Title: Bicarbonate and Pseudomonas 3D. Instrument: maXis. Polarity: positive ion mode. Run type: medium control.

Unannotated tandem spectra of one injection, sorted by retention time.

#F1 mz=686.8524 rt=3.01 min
136.065/19%
138.054/16%
171.085/19%
204.105/15%
252.098/15%
286.142/36%
288.134/15%
301.050/15%
343.213/19%
429.742/17%
447.699/16%
472.258/15%
527.241/15%
535.781/15%
574.290/18%
584.271/19%
592.486/19%
592.815/19%
593.315/17%
677.851/15%
684.372/16%
686.855/100%

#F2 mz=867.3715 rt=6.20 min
295.161/3%
333.219/3%
384.213/3%
391.211/3%
437.192/12%
438.198/8%
452.939/3%
453.167/100%
454.171/41%
455.166/11%
456.168/4%
470.140/3%
487.139/3%
504.972/3%
549.856/3%
552.974/3%
565.010/4%
571.189/3%
573.838/3%
595.049/4%
709.345/3%
819.376/3%

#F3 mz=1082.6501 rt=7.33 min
204.173/13%
281.261/15%
291.898/11%
292.088/10%
317.756/10%
341.304/43%
396.236/10%
399.174/12%
421.296/15%
452.245/11%
464.314/14%
482.326/100%
483.327/31%
484.331/14%
504.301/21%
505.304/16%
526.272/11%
570.263/10%
576.579/11%
713.454/11%
749.091/11%
981.445/10%

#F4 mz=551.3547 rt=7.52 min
88.103/10%
95.084/10%
97.103/8%
98.987/9%
135.059/10%
147.115/10%
149.058/8%
156.075/8%
167.080/8%
181.099/10%
184.074/14%
206.123/9%
219.122/8%
245.117/10%
266.112/14%
277.224/16%
287.166/9%
335.221/11%
343.180/8%
532.375/9%
549.296/9%
551.356/100%

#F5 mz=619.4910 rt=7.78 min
110.105/6%
116.152/6%
147.922/7%
164.934/6%
177.103/6%
184.073/6%
204.094/6%
229.103/6%
234.043/6%
290.775/6%
293.214/8%
311.264/8%
319.229/12%
319.260/7%
321.181/6%
321.194/8%
321.240/100%
322.245/20%
323.219/12%
349.280/8%
357.234/7%
535.418/6%

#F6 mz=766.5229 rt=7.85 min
151.109/29%
164.925/18%
167.193/19%
184.072/69%
307.263/18%
321.249/17%
325.883/17%
341.306/28%
351.265/20%
467.377/56%
490.388/18%
507.408/66%
589.479/64%
590.370/22%
590.414/25%
590.491/40%
591.482/20%
607.496/24%
608.499/31%
623.507/23%
627.532/100%
628.536/57%

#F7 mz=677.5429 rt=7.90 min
58.893/12%
116.032/12%
120.836/13%
124.997/12%
161.129/12%
174.106/14%
184.077/54%
185.077/12%
264.271/12%
304.260/35%
306.219/13%
321.231/13%
324.137/12%
348.259/13%
350.265/100%
351.271/20%
364.029/12%
377.264/18%
391.290/14%
409.261/12%
421.978/15%
536.482/13%

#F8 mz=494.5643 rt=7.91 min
98.983/11%
107.048/10%
123.003/9%
145.102/9%
148.089/11%
149.138/14%
169.981/10%
184.070/11%
190.117/9%
192.024/11%
195.074/10%
211.102/9%
211.148/13%
232.149/9%
273.876/9%
304.815/9%
373.211/10%
413.304/11%
443.347/10%
449.333/9%
492.363/10%
494.565/100%

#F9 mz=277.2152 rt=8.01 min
93.036/14%
94.074/11%
95.085/11%
107.089/16%
109.102/13%
121.029/33%
121.103/14%
122.037/10%
128.115/17%
145.023/14%
149.024/100%
150.045/8%
155.078/9%
164.080/16%
175.051/9%
175.086/11%
179.091/12%
185.094/8%
197.151/14%
247.174/10%
248.222/10%
275.240/12%

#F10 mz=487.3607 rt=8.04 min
130.045/10%
132.098/10%
145.102/12%
148.060/13%
163.094/12%
165.972/11%
190.098/10%
201.137/12%
237.109/12%
237.167/11%
256.168/12%
256.260/15%
263.138/12%
284.981/11%
286.312/10%
301.054/12%
321.178/10%
324.263/11%
336.198/11%
352.326/10%
444.065/10%
487.360/100%

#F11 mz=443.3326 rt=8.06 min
77.039/17%
86.096/12%
91.054/13%
103.123/14%
132.103/16%
148.086/16%
149.126/13%
159.079/13%
187.035/12%
189.030/13%
207.842/15%
223.181/13%
255.951/16%
261.135/13%
265.250/17%
282.279/15%
307.224/18%
319.302/12%
356.227/12%
363.293/15%
373.180/12%
443.332/100%

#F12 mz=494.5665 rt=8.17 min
97.103/9%
123.122/9%
140.067/8%
155.009/8%
184.073/7%
198.003/9%
213.030/16%
219.211/10%
242.281/7%
242.300/8%
258.278/8%
270.316/8%
286.315/7%
326.224/9%
359.206/10%
377.297/7%
414.336/9%
447.318/7%
455.354/7%
492.295/12%
492.450/8%
494.566/100%

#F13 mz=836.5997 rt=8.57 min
117.096/6%
173.116/6%
184.074/100%
184.102/14%
185.079/7%
264.271/6%
282.279/6%
284.994/6%
322.011/7%
372.382/7%
535.464/6%
575.505/19%
576.501/7%
577.523/15%
636.589/8%
654.632/10%
678.463/7%
718.495/8%
800.570/7%
818.589/8%
834.515/6%
836.605/24%

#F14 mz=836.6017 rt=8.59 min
81.066/9%
99.045/9%
125.000/8%
184.074/100%
185.076/16%
265.264/10%
306.988/9%
337.274/13%
455.277/8%
465.399/8%
481.200/11%
517.404/8%
575.501/16%
577.515/17%
578.531/8%
602.532/8%
652.620/11%
678.477/9%
721.468/11%
800.589/12%
819.591/10%
836.595/40%

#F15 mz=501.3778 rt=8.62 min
87.051/14%
118.087/27%
126.053/14%
140.070/12%
142.946/12%
147.121/14%
148.087/14%
161.131/14%
163.150/13%
184.076/14%
196.023/16%
196.045/14%
205.061/13%
207.090/13%
282.083/12%
297.187/13%
300.286/15%
339.227/12%
428.328/17%
499.308/13%
499.354/20%
501.377/100%

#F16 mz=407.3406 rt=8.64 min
84.068/6%
95.085/5%
116.987/6%
125.005/7%
151.043/6%
163.015/6%
182.084/12%
184.074/31%
203.181/6%
215.192/6%
230.203/7%
241.130/6%
247.237/7%
264.264/14%
265.277/8%
294.107/6%
324.890/6%
359.289/6%
388.300/6%
405.297/8%
405.334/9%
407.343/100%

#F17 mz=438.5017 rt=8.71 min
95.086/10%
97.103/9%
101.075/10%
140.065/9%
165.090/9%
174.988/9%
189.159/9%
190.128/11%
200.022/9%
244.142/9%
267.287/11%
291.236/14%
297.111/9%
307.096/12%
326.304/25%
327.312/14%
357.275/12%
376.293/9%
391.309/9%
435.307/10%
436.265/9%
438.501/100%

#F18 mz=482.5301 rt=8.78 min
88.121/10%
109.098/16%
135.085/10%
140.145/10%
143.081/11%
169.052/10%
179.138/10%
180.143/10%
181.868/10%
185.153/9%
226.250/16%
242.286/10%
248.194/10%
254.284/22%
258.276/17%
287.322/9%
350.321/10%
382.336/10%
464.522/18%
465.523/14%
480.545/30%
482.529/100%

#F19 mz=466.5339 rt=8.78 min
101.071/8%
105.073/9%
121.066/6%
124.119/7%
125.057/6%
133.093/8%
140.068/7%
173.069/6%
179.146/6%
184.075/16%
214.222/8%
226.254/6%
230.148/6%
242.285/6%
285.005/8%
289.702/7%
305.218/8%
313.275/6%
326.289/6%
326.339/6%
407.205/7%
466.533/100%

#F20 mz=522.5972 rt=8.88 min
54.924/8%
115.075/8%
120.079/6%
140.084/6%
142.948/8%
149.029/6%
175.146/6%
184.073/11%
207.972/7%
235.078/7%
242.162/7%
253.129/7%
271.238/7%
282.163/7%
284.304/8%
379.396/7%
402.310/8%
417.214/7%
520.315/9%
520.361/8%
520.601/7%
522.596/100%

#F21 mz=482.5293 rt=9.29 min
121.079/7%
149.019/5%
167.144/4%
184.945/6%
185.072/5%
202.080/5%
226.254/7%
230.250/5%
254.283/24%
257.308/5%
258.283/12%
282.316/11%
283.327/5%
306.083/5%
308.861/4%
327.345/4%
385.679/5%
435.336/4%
464.326/5%
464.521/10%
480.550/37%
482.530/100%

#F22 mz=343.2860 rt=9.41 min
106.069/10%
107.087/12%
109.100/12%
111.044/11%
113.098/10%
125.004/21%
137.136/15%
150.091/13%
151.143/14%
173.160/11%
184.074/100%
185.076/10%
186.078/10%
195.105/10%
198.154/10%
235.227/10%
264.268/62%
265.276/17%
281.238/10%
282.296/13%
283.162/10%
284.303/10%

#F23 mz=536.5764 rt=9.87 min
95.086/2%
101.068/3%
102.076/3%
125.026/2%
163.152/2%
264.265/7%
282.277/3%
282.319/3%
284.295/7%
286.313/4%
306.139/4%
361.192/3%
362.197/7%
417.253/6%
473.314/3%
491.338/2%
495.300/43%
496.301/17%
496.357/3%
520.569/4%
521.584/3%
536.576/100%

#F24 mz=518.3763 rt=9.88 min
134.972/7%
137.137/6%
149.135/7%
161.170/6%
172.815/6%
180.153/7%
249.068/16%
250.064/7%
270.282/7%
270.320/6%
305.131/45%
306.134/10%
355.931/7%
361.193/100%
362.197/17%
393.022/6%
406.358/7%
417.257/52%
418.261/25%
473.321/17%
474.328/6%
475.413/7%

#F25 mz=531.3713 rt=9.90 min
101.070/6%
120.084/5%
132.096/5%
143.076/6%
147.070/6%
173.032/5%
184.078/11%
233.967/5%
263.096/6%
288.154/5%
305.132/21%
307.246/6%
361.194/100%
362.194/18%
364.328/6%
417.253/50%
418.260/17%
473.317/26%
474.321/6%
529.379/6%
529.429/11%
529.555/5%

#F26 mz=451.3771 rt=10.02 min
85.101/96%
95.087/36%
114.088/54%
133.028/38%
174.153/42%
191.144/40%
193.122/42%
196.089/51%
198.220/47%
202.215/37%
207.113/38%
225.116/48%
226.253/100%
228.269/40%
254.252/61%
254.283/48%
258.279/36%
282.315/58%
318.245/39%
381.165/41%
410.334/37%
449.195/45%

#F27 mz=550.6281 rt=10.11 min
95.087/11%
99.120/10%
107.083/10%
126.066/15%
175.147/10%
184.075/10%
184.140/11%
195.113/10%
209.123/11%
254.280/18%
264.272/30%
266.287/12%
268.298/12%
282.314/17%
307.208/10%
350.311/10%
497.563/10%
506.403/11%
547.400/16%
547.454/10%
548.401/10%
550.624/100%

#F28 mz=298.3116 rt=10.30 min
113.104/12%
123.116/12%
125.060/11%
149.097/16%
159.072/11%
167.086/14%
187.074/16%
189.086/12%
197.101/12%
200.200/14%
213.115/11%
213.167/11%
215.113/10%
219.211/14%
228.169/13%
236.104/13%
239.162/12%
239.190/12%
258.145/15%
283.199/12%
283.263/10%
298.313/100%

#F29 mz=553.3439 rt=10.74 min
86.100/10%
95.084/11%
179.181/10%
264.267/14%
267.280/11%
269.314/10%
282.317/26%
284.309/12%
311.300/11%
385.155/12%
441.215/24%
464.521/11%
482.534/12%
483.524/11%
492.549/15%
493.563/21%
497.280/100%
498.280/20%
499.290/20%
532.553/14%
550.630/79%
551.632/52%

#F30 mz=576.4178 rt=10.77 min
123.093/12%
251.047/15%
254.283/11%
307.112/31%
308.115/15%
363.172/100%
364.177/30%
365.174/11%
371.217/11%
419.234/54%
420.237/11%
475.294/15%
476.306/21%
520.373/16%
530.428/11%
536.572/36%
537.576/18%
538.582/13%
573.438/21%
574.407/14%
574.447/16%
574.479/13%

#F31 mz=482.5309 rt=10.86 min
97.098/2%
226.255/6%
227.257/3%
230.250/4%
240.272/4%
242.280/3%
254.284/20%
255.286/4%
258.279/13%
282.318/7%
283.323/3%
285.294/2%
286.313/4%
287.315/2%
307.888/2%
323.351/2%
441.330/2%
464.519/15%
465.520/6%
466.512/2%
480.553/29%
482.531/100%

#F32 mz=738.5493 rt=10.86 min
55.932/6%
104.036/7%
120.968/7%
164.009/13%
184.073/21%
213.184/6%
239.109/7%
258.074/6%
263.238/6%
266.247/7%
323.294/6%
346.137/6%
577.518/6%
598.480/6%
600.504/6%
601.515/10%
617.550/6%
629.653/6%
631.505/6%
681.522/10%
735.538/6%
738.550/100%

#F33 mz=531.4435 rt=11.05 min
111.042/62%
111.124/93%
132.096/64%
177.130/66%
192.154/66%
247.244/61%
253.104/72%
255.199/57%
259.286/83%
268.297/78%
283.264/58%
284.301/66%
293.287/61%
337.213/59%
362.836/60%
378.341/63%
398.360/87%
415.382/59%
417.288/88%
485.322/61%
494.319/66%
529.452/100%

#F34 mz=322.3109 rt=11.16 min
81.074/11%
83.049/9%
91.054/9%
97.053/20%
98.058/10%
107.081/9%
110.058/19%
111.070/10%
123.111/9%
124.070/9%
124.092/13%
126.093/13%
149.022/13%
150.065/11%
151.148/9%
166.124/11%
171.136/9%
215.046/12%
223.095/8%
238.105/10%
251.137/9%
322.311/100%

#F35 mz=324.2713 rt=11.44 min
85.065/7%
91.052/7%
98.008/9%
112.020/11%
146.028/7%
153.153/7%
182.101/7%
192.156/8%
203.118/9%
213.085/8%
221.057/7%
223.130/9%
252.180/7%
253.116/7%
267.239/7%
282.315/7%
285.118/7%
306.138/7%
307.758/7%
322.282/8%
322.307/7%
324.273/100%

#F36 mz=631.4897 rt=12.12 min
66.034/12%
97.029/11%
124.081/10%
156.117/14%
171.006/12%
213.091/11%
225.167/10%
253.249/14%
329.312/10%
337.268/13%
338.311/10%
356.066/12%
375.248/14%
488.351/10%
530.378/16%
530.467/12%
583.522/14%
591.457/11%
593.513/10%
628.496/10%
629.547/16%
631.492/100%

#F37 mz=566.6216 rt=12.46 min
95.087/26%
111.115/13%
149.017/15%
166.093/12%
185.105/16%
205.203/16%
258.285/20%
270.143/17%
284.293/18%
285.307/14%
322.169/15%
349.132/18%
445.378/14%
478.523/14%
506.596/13%
510.566/14%
520.599/17%
521.574/15%
536.593/13%
564.374/13%
564.607/100%
566.619/33%

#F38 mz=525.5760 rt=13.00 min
81.069/3%
111.117/4%
153.101/4%
167.110/3%
225.123/4%
226.252/4%
240.259/4%
265.276/4%
270.312/12%
271.312/5%
282.311/11%
381.332/8%
465.514/4%
466.528/4%
506.529/3%
506.562/4%
507.522/4%
507.574/4%
522.595/96%
522.672/5%
523.597/100%
525.582/8%

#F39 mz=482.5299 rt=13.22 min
175.015/10%
177.128/9%
184.071/13%
184.106/13%
187.101/9%
209.152/9%
226.256/9%
227.260/10%
231.133/9%
254.285/13%
258.275/9%
260.113/11%
282.319/18%
324.321/9%
340.656/9%
352.248/12%
366.404/10%
437.236/9%
464.519/11%
465.525/9%
480.551/23%
482.530/100%
